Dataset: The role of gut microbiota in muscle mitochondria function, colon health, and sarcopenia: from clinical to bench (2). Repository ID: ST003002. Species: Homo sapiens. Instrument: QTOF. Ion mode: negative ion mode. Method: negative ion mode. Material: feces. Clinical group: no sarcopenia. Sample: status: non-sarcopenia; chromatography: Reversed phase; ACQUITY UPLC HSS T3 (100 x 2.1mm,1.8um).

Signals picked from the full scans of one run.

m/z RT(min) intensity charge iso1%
162.840 1.10 7.4e3 - -
199.805 1.10 5.9e3 - -
96.961 1.12 1.6e5 - -
79.958 1.12 7.1e3 - -
368.083 1.12 6.6e3 1 11
386.093 1.12 4.5e3 - -
98.957 1.12 4.0e3 - -
78.035 1.12 3.3e3 - -
148.044 1.12 2.3e3 - -
204.087 1.12 1.9e3 - -
359.075 1.12 1.3e3 - -
135.031 1.13 1.4e4 1 5
180.067 1.13 1.2e4 1 9
188.056 1.13 7.5e3 - -
61.989 1.13 4.0e3 - -
122.025 1.13 4.0e3 - -
323.098 1.13 2.8e3 1 16
341.064 1.13 2.3e3 - -
111.021 1.13 2.0e3 - -
189.041 1.13 1.8e3 - -
133.051 1.13 1.7e3 - -
151.026 1.14 1.1e4 1 5
306.058 1.14 4.4e3 - -
243.062 1.14 6.1e3 1 9
260.023 1.14 5.4e3 1 9
279.038 1.14 4.1e3 1 8
155.046 1.14 1.8e3 - -
168.047 1.18 3.0e3 1 10
175.025 1.19 4.0e3 - -
157.014 1.19 1.6e3 - -
130.088 1.20 6.8e4 1 5
121.045 1.24 5.3e4 1 3
77.055 1.24 8.3e3 1 5
102.028 1.24 3.6e3 - -
245.909 1.24 5.5e3 - -
281.885 1.24 4.7e3 - -
283.882 1.24 4.5e3 1 8
247.906 1.24 3.4e3 - -
240.994 1.25 1.5e3 - -
117.020 1.26 2.6e3 - -
161.045 1.29 1.5e3 - -
267.073 1.29 1.1e4 1 10
282.084 1.31 2.1e3 - -
147.067 1.34 3.2e3 - -
83.051 1.37 1.4e3 - -
269.914 1.38 1.4e3 - -
125.874 1.39 1.9e3 - -
127.871 1.39 1.3e3 - -
103.040 1.40 5.5e3 - -
194.928 1.44 1.2e3 - -
194.049 1.49 1.9e3 - -
180.053 1.49 1.3e3 - -
143.865 1.49 2.7e3 - -
215.886 1.56 1.8e3 - -
181.036 1.60 1.3e3 - -
141.868 1.65 4.2e3 - -
219.853 1.69 3.2e3 - -
131.035 1.73 1.2e3 - -
117.056 1.74 1.0e4 1 5
241.920 1.74 1.9e3 - -
164.072 1.81 7.8e4 1 6
147.045 1.81 3.5e3 - -
122.894 1.81 1.1e3 - -
143.071 1.82 5.0e3 1 11
284.021 1.82 1.3e3 - -
241.083 1.88 1.3e3 - -
259.129 1.89 1.2e3 - -
249.978 1.94 2.0e3 - -
189.957 1.94 1.5e3 - -
357.077 2.01 1.3e3 - -
158.082 2.03 1.7e3 - -
131.035 2.03 2.4e3 - -
87.046 2.03 1.3e3 - -
218.103 2.06 6.9e3 1 9
194.928 2.09 1.3e3 - -
229.155 2.18 2.3e3 - -
100.004 2.20 1.1e3 - -
194.046 2.21 7.9e3 1 10
253.119 2.23 2.3e3 - -
184.062 2.32 1.2e3 - -
208.114 2.36 5.9e3 1 11
345.112 2.37 5.6e3 1 16
203.083 2.38 4.4e3 1 13
117.056 2.39 5.2e3 - -
131.071 2.42 1.4e3 - -
198.033 2.43 4.1e3 1 12
194.046 2.43 2.7e3 - -
123.045 2.55 3.1e3 - -
121.029 2.55 1.7e3 - -
129.056 2.57 2.9e3 - -
324.022 2.59 1.2e3 - -
222.077 2.73 1.4e3 - -
211.061 2.77 2.7e3 - -
151.040 2.77 1.4e3 - -
195.139 2.77 1.3e3 - -
137.061 2.78 9.6e3 1 10
181.051 2.79 8.7e3 1 9
341.891 2.79 1.2e3 - -
226.035 2.80 1.4e3 - -
199.098 2.81 1.3e3 - -
